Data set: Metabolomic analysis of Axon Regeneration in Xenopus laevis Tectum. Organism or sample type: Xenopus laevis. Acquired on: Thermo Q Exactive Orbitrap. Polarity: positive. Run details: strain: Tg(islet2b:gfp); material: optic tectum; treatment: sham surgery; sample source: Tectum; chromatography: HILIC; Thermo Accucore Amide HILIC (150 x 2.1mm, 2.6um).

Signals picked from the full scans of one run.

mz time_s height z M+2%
318.2782 877 1.7e4 - -
108.0809 877 1.7e4 - -
104.1099 877 1.5e4 - -
144.9817 878 2.5e5 1 51
118.1226 878 1.5e5 1 -
116.1070 878 4.5e4 - -
312.2887 878 2.3e4 - -
119.1178 878 2.3e4 - -
343.3389 878 2.2e4 - -
156.0416 878 1.9e4 - -
371.0911 878 1.5e4 - -
146.1172 882 2.3e5 1 2
298.3096 882 2.3e5 1 -
279.0925 882 1.9e5 1 -
304.2990 882 1.8e5 1 -
118.1226 882 1.5e5 - -
282.3147 882 1.5e5 - -
352.1814 882 1.5e5 1 -
256.2991 882 1.3e5 1 -
132.1017 882 1.0e5 1 -
203.1749 882 1.0e5 1 -
215.1249 882 9.4e4 1 -
300.3252 882 9.3e4 - -
324.1502 882 8.7e4 - -
333.3334 882 5.5e4 - -
305.1561 882 3.6e4 - -
277.1133 882 3.3e4 - -
193.1331 882 3.2e4 1 -
255.1559 882 3.1e4 1 -
597.3382 882 3.1e4 - -
641.3644 882 2.8e4 - -
296.2423 882 2.7e4 - -
158.1536 882 2.6e4 - -
160.1328 882 2.5e4 - -
336.2733 882 2.5e4 1 -
150.1274 882 2.4e4 1 -
226.9508 882 2.4e4 - -
129.1385 882 2.2e4 - -
365.1562 882 2.1e4 - -
136.1118 882 2.0e4 - -
314.3043 882 1.9e4 1 -
361.3646 882 1.9e4 - -
169.1597 882 1.9e4 - -
127.1228 882 1.8e4 - -
270.2783 882 1.8e4 - -
409.1822 882 1.8e4 - -
337.1454 882 1.7e4 1 -
356.3148 882 1.6e4 - -
188.1640 882 1.5e4 - -
729.4165 882 1.4e4 - -
81.0452 883 1.9e4 - -
105.1105 888 4.0e5 1 -
111.0917 888 3.7e5 1 -
332.3300 888 2.8e5 1 2
83.0608 888 2.7e5 1 -
146.1172 888 2.0e5 - -
304.2989 888 1.9e5 - -
352.1813 888 1.8e5 1 -
279.0924 888 1.8e5 1 -
97.0763 888 1.4e5 - -
87.1002 888 1.4e5 - -
79.9902 888 1.3e5 - -
203.1749 888 1.3e5 1 -
102.1279 888 1.2e5 1 -
324.1501 888 1.2e5 1 -
300.3251 888 1.0e5 - -
95.0607 888 9.5e4 - -
100.1123 888 8.7e4 - -
155.1440 888 7.9e4 - -
81.0452 888 5.6e4 - -
123.0790 888 4.5e4 - -
296.2939 888 4.4e4 1 -
103.0949 888 4.3e4 - -
193.1330 888 3.5e4 - -
240.1798 888 3.4e4 - -
346.3093 888 3.3e4 1 -
283.3179 888 3.3e4 - -
597.3381 888 3.2e4 1 -
336.2732 888 3.1e4 1 -
389.1764 888 3.0e4 - -
119.1178 888 2.5e4 - -
312.2886 888 2.3e4 1 -
685.3904 888 2.3e4 1 -
361.3645 888 2.2e4 - -
370.3667 888 2.1e4 - -
314.3042 888 2.0e4 - -
222.1693 888 2.0e4 - -
509.2859 888 1.9e4 - -
337.1452 888 1.8e4 - -
169.1596 888 1.8e4 - -
356.3147 888 1.7e4 - -
101.1075 888 1.7e4 - -
318.2781 888 1.7e4 - -
108.0808 888 1.6e4 - -
264.0913 888 1.6e4 - -
228.2679 888 1.6e4 - -
409.1820 888 1.6e4 - -
453.2082 888 1.6e4 - -
90.0917 888 1.5e4 - -
94.0654 888 1.5e4 - -
254.2834 888 1.5e4 - -
326.3771 888 1.5e4 - -
86.0967 892 3.0e5 - -
74.0969 895 4.3e5 - -
118.1226 897 1.8e5 - -
97.0763 897 1.7e5 - -
102.1279 897 1.5e5 1 -
75.1003 897 1.4e5 - -
100.1123 897 1.0e5 - -
95.0607 897 9.3e4 - -
103.0949 897 8.4e4 - -
81.0452 897 5.8e4 - -
123.0790 897 5.5e4 - -
257.3024 897 3.7e4 - -
74.0718 897 2.9e4 - -
270.2783 897 2.7e4 - -
94.0655 897 2.7e4 - -
101.1076 897 2.6e4 - -
106.0653 897 2.4e4 - -
729.4166 897 2.3e4 - -
204.1783 897 2.1e4 - -
228.2680 897 2.0e4 - -
686.3938 897 1.9e4 - -
284.3219 897 1.7e4 - -
90.0917 897 1.6e4 - -
773.4426 897 1.5e4 - -
174.1485 897 1.5e4 - -
242.2835 897 1.4e4 - -
631.2993 897 1.4e4 - -
